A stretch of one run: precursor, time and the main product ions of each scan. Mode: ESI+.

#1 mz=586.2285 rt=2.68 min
S (above 20% of base peak) | 586.226	381.171	380.170	218.114	207.066
M (5-20%) | 371.040	270.119	175.045	174.094	147.043

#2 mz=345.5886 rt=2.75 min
S (above 20% of base peak) | 303.091	285.073	279.038	269.001	237.026	224.110	219.018	201.051	105.033
M (5-20%) | 81.031

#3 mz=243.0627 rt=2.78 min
S (above 20% of base peak) | 243.061	189.057	187.038
M (5-20%) | 233.091	229.075	228.076	211.086	199.044	173.061	170.968

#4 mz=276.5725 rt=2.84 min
S (above 20% of base peak) | 256.060	252.959	234.953	207.064	203.070	203.024	177.008	175.039	161.014	147.044

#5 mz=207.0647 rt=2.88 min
S (above 20% of base peak) | 192.040	191.055	184.961	174.982	147.042
M (5-20%) | 188.100	166.961	151.074	149.021	91.056

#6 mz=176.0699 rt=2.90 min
S (above 20% of base peak) | 176.069
W (below 5%) | 166.090	155.073	144.061	144.039	142.957	130.064	115.031	97.006	83.021

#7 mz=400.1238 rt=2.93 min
S (above 20% of base peak) | 152.070	134.059
M (5-20%) | 400.127	153.073	135.063
W (below 5%) | 252.038	219.176	147.045	133.101	80.951

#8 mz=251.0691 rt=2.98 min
S (above 20% of base peak) | 251.070	248.040	241.077	238.115	234.940	232.074	192.061	179.027	133.969	97.093

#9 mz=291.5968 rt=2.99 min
S (above 20% of base peak) | 280.088	251.072
M (5-20%) | 271.083	270.091	252.065	236.037	231.109	215.078	201.006	191.024

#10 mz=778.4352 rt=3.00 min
S (above 20% of base peak) | 778.436
W (below 5%) | 762.430	751.430	750.433	629.628	577.288	351.198	334.185	237.137	212.137

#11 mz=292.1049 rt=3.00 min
S (above 20% of base peak) | 280.087	269.073	251.064	221.043	219.016	175.049	157.073
M (5-20%) | 281.079	205.036	133.056

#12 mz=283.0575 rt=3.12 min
S (above 20% of base peak) | 283.056	274.063	263.012	244.994	224.103	191.023	177.008	158.994	105.032
M (5-20%) | 81.055

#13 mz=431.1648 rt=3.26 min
S (above 20% of base peak) | 184.116	183.112
M (5-20%) | 431.160	422.186	396.865	396.407	343.792	267.126	201.006	121.031

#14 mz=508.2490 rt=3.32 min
S (above 20% of base peak) | 508.247	506.250	505.235	360.141	259.056	233.084	229.084	133.065	105.038	103.038

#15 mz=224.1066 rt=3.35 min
S (above 20% of base peak) | 224.106	105.032
M (5-20%) | 220.051	207.985	195.058	194.991	184.968	176.984	159.967	141.948

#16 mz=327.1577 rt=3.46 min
S (above 20% of base peak) | 327.161	297.113	285.113	271.093	241.053	235.891	229.088
M (5-20%) | 284.109	253.086	239.067

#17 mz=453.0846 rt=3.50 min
S (above 20% of base peak) | 245.080	203.069
M (5-20%) | 453.083	204.072	187.038	175.040
W (below 5%) | 407.233	246.084	227.071	188.042

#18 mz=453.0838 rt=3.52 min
S (above 20% of base peak) | 245.080	203.070
M (5-20%) | 450.151	343.148	311.092	302.053	288.090	273.063	187.042	175.037

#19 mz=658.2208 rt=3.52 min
S (above 20% of base peak) | 656.247	636.208	635.209	589.207	485.182	212.068
M (5-20%) | 511.170	494.214	337.094	311.003

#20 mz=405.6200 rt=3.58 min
S (above 20% of base peak) | 376.669	323.070	279.037	237.025	224.111	207.062	194.992	175.038	119.049	105.034

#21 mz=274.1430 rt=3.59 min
S (above 20% of base peak) | 233.081
M (5-20%) | 258.970	256.135	232.275	216.962	212.043	205.046	202.084	202.061	122.028

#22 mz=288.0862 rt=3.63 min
S (above 20% of base peak) | 288.090	274.066	273.064	272.129	266.123	90.976
M (5-20%) | 258.038	257.304	237.051	193.164

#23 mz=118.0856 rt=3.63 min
S (above 20% of base peak) | 118.086
M (5-20%) | 115.507

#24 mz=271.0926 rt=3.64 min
S (above 20% of base peak) | 271.094
M (5-20%) | 261.076	246.196	227.054	217.092	213.046	189.023	149.013	147.043	133.104

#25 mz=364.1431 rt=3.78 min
S (above 20% of base peak) | 302.110	289.121	271.122	263.090	259.110	241.099	230.093	220.098	216.110	116.989

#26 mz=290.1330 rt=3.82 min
S (above 20% of base peak) | 274.071	273.057	260.097	247.084	246.082	245.080	233.108	200.108	130.063
M (5-20%) | 266.030

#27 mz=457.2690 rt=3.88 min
S (above 20% of base peak) | 457.270	329.212	139.039	129.065
M (5-20%) | 455.236	454.236	407.238	195.102	191.178	83.059

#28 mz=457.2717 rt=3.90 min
S (above 20% of base peak) | 457.269	407.225	129.064
M (5-20%) | 455.208	410.712	330.211	229.082	191.073	139.037	83.063

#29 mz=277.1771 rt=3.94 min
S (above 20% of base peak) | 277.178	243.103	234.954
M (5-20%) | 272.958	261.118	254.954	252.961	203.085	186.996	145.056

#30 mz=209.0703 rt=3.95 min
S (above 20% of base peak) | 209.073	200.258	200.078	186.056	184.967	175.036	143.997	139.015	125.994	97.994

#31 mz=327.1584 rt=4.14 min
S (above 20% of base peak) | 327.154	285.112	271.099	239.058
M (5-20%) | 297.108	272.095	271.050	259.090	227.074	185.057

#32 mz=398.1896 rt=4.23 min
S (above 20% of base peak) | 398.194	389.678
M (5-20%) | 391.194	389.732	389.191	360.196	346.092	337.100	185.055	153.019

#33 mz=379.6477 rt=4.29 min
S (above 20% of base peak) | 347.126	338.120	325.132	316.126	307.120	177.006	158.995
M (5-20%) | 348.130	195.017	98.974

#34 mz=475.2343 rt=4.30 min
S (above 20% of base peak) | 475.234	473.217	472.228	415.212	267.095	230.089	229.091	147.046	135.069
M (5-20%) | 329.145

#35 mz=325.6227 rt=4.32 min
S (above 20% of base peak) | 314.116	291.099	282.093	281.112	273.088	272.109	240.080	239.064	224.088	116.001

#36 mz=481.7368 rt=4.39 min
S (above 20% of base peak) | 481.738
M (5-20%) | 473.246	472.740	467.738	467.223	319.116
W (below 5%) | 473.740	467.155	411.200	247.091

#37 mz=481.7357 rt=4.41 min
S (above 20% of base peak) | 481.739
M (5-20%) | 478.696	473.234	472.725	467.737	466.727	251.061	229.088	222.057
W (below 5%) | 430.725

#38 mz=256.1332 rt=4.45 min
S (above 20% of base peak) | 256.135	254.109	252.948	234.937	229.051	227.068	226.084	217.083	189.058	105.032

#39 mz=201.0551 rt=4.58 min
S (above 20% of base peak) | 201.053	194.992	187.043	181.087	180.110	178.037	176.976	169.033	160.024	115.076

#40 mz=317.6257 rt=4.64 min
S (above 20% of base peak) | 283.101	274.096	252.102	243.095	238.102	229.097
M (5-20%) | 295.115	284.120	239.089	234.088

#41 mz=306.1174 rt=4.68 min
S (above 20% of base peak) | 283.099	260.098	259.095	134.060
M (5-20%) | 295.117	285.072	281.138	272.073	229.046	121.026

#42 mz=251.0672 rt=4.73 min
S (above 20% of base peak) | 251.069
M (5-20%) | 247.961	235.177	231.075	230.091	229.982	136.120	125.988	121.101
W (below 5%) | 234.948

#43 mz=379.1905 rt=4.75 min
S (above 20% of base peak) | 379.191	159.008
M (5-20%) | 161.007	160.013	95.011
W (below 5%) | 376.001	366.029	304.037	135.118	107.086

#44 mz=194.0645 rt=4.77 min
S (above 20% of base peak) | 180.052	175.040	171.048	170.038	162.043
M (5-20%) | 184.056	179.047	174.178	153.036	147.044

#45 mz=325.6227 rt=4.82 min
S (above 20% of base peak) | 302.091	297.110	283.907	282.096	282.071	273.110	271.099	171.084	166.074	145.109

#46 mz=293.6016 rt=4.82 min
S (above 20% of base peak) | 282.095
M (5-20%) | 248.082	246.086	199.123	183.035	175.041	173.130	165.072	160.032	125.061

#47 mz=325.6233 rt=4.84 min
S (above 20% of base peak) | 302.086	297.111	293.075	282.096	280.108	273.084	259.097	255.066	214.072	131.975

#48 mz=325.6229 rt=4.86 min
S (above 20% of base peak) | 313.097	304.094	297.116	293.330	285.110	282.093	271.095	239.066	222.026	156.993

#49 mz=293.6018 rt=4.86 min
S (above 20% of base peak) | 291.104	287.016	282.094	251.066	229.087	229.040	161.071
M (5-20%) | 239.094	215.110	146.999

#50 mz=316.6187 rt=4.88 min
S (above 20% of base peak) | 282.096	149.059
M (5-20%) | 296.102	294.099	291.089	283.089	273.087	272.296	263.094	238.097

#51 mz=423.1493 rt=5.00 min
S (above 20% of base peak) | 423.153	389.149	383.149	130.064
M (5-20%) | 417.120	401.133	384.148	289.110	259.935	247.089

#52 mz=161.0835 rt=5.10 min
S (above 20% of base peak) | 161.086	159.114	138.066	133.102	119.085	118.070	105.069	103.026	95.085	81.069

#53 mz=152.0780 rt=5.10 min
S (above 20% of base peak) | 150.078	141.015	138.069	134.061	129.065	129.044	127.992	124.084	110.036	101.031

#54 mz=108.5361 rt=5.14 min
S (above 20% of base peak) | 98.511	96.009
M (5-20%) | 87.003

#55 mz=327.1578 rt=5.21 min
S (above 20% of base peak) | 327.161
M (5-20%) | 297.112	285.108	285.071	282.065	271.098	253.092	227.068	213.057	197.059

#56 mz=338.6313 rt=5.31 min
S (above 20% of base peak) | 337.103	273.108	243.102	234.090	225.083	216.115	158.011	134.997	116.985	98.975

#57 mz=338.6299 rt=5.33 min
S (above 20% of base peak) | 337.105	158.013	134.997	116.984	98.974
M (5-20%) | 255.093	243.097	234.089	230.098	176.022

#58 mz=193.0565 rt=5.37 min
S (above 20% of base peak) | 193.053	179.047	170.042	161.037
M (5-20%) | 183.080	169.066	155.087	146.014	139.054	114.968

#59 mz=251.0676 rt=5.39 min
S (above 20% of base peak) | 251.068
W (below 5%) | 250.994

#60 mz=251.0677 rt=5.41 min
S (above 20% of base peak) | 251.068

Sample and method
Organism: Citrus sinensis
Instrument: maXis 4G
Preparation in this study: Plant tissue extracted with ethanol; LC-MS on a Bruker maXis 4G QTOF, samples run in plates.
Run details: health: Sick; genotype: rootstock: Swingle; strain: Hamlin; material: Roots; hlb disease rating: 3.5
Data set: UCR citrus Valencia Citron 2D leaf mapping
